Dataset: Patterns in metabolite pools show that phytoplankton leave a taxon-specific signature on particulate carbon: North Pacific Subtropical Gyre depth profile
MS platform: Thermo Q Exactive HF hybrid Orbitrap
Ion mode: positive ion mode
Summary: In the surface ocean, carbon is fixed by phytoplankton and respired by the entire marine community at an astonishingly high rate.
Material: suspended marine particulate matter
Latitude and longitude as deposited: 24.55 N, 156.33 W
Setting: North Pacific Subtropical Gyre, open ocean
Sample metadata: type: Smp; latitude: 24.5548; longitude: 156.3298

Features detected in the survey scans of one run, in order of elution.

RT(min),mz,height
6.51,111.021,3.3e5
6.51,800.429,5.1e4
6.52,737.360,4.7e4
6.53,569.281,3.6e5
6.53,614.339,1.8e5
6.53,123.046,7.1e4
6.53,304.118,5.9e4
6.54,183.989,1.6e5
6.56,209.202,4.9e4
6.57,111.044,1.7e5
6.57,136.062,6.2e5
6.57,141.047,1.7e5
6.57,168.066,4.4e4
6.59,115.039,1.5e5
6.59,129.055,1.4e5
6.59,109.029,1.2e5
6.59,145.050,7.4e4
6.59,126.055,7.1e4
6.59,99.045,6.2e4
6.59,156.991,1.5e5
6.60,219.143,4.0e4
6.62,227.164,4.3e4
6.62,216.096,4.7e4
6.63,156.991,1.4e5
6.65,343.212,8.6e4
6.67,156.991,1.4e5
6.67,556.298,9.3e4
6.67,561.253,6.1e4
6.68,340.260,1.9e5
6.68,200.165,7.1e4
6.68,679.513,5.4e4
6.68,157.159,6.3e4
6.69,141.047,1.2e5
6.69,205.086,7.1e4
6.69,111.044,4.8e4
6.69,223.097,4.0e4
6.70,175.169,1.5e5
6.70,123.046,7.6e4
6.72,288.217,4.4e5
6.73,156.991,1.4e5
6.73,388.233,6.1e4
6.73,353.196,5.7e4
6.73,416.265,5.7e4
6.75,754.423,7.1e4
6.77,153.128,4.6e4
6.78,171.138,5.5e4
6.79,442.338,7.5e4
6.80,111.021,2.9e5
6.80,183.989,8.0e4
6.80,666.371,4.0e4
6.81,363.181,5.2e4
6.82,291.159,7.2e4
6.83,111.021,3.4e5
6.83,307.118,3.1e5
6.83,156.991,1.6e5
6.83,94.546,8.9e4
6.83,94.547,6.0e4
6.85,294.264,6.3e4
6.86,249.206,1.8e5
6.86,156.991,1.5e5
6.86,266.233,4.0e4
6.87,271.188,1.6e5
6.88,267.157,4.6e4
6.88,302.212,2.3e5
6.88,245.186,1.4e5
6.88,319.212,4.9e4
6.89,216.096,5.3e4
6.89,111.021,3.1e5
6.89,134.090,8.1e4
6.89,301.179,6.0e4
6.90,133.084,7.0e4
6.92,386.254,3.9e4
6.93,188.564,1.2e5
6.93,605.298,1.0e5
6.93,123.046,7.9e4
6.94,318.264,8.4e4
6.94,156.991,1.5e5
6.94,261.110,5.9e4
6.95,269.045,5.6e4
6.95,227.128,5.0e4
6.96,111.021,3.2e5
6.97,396.802,1.1e5
6.98,188.564,1.2e5
6.99,156.991,1.4e5
7.02,111.021,2.5e5
7.02,241.104,2.2e5
7.02,148.106,6.0e4
7.02,192.139,1.4e5
7.02,338.091,1.3e5
7.02,373.128,5.1e4
7.03,111.021,3.3e5
7.03,213.149,5.6e4
7.03,342.228,4.7e4
7.03,195.138,4.6e4
7.04,123.046,7.0e4
7.04,156.991,1.4e5
7.05,111.044,4.3e5
7.05,129.055,1.6e5
7.05,113.024,1.0e5
7.05,99.045,1.0e5
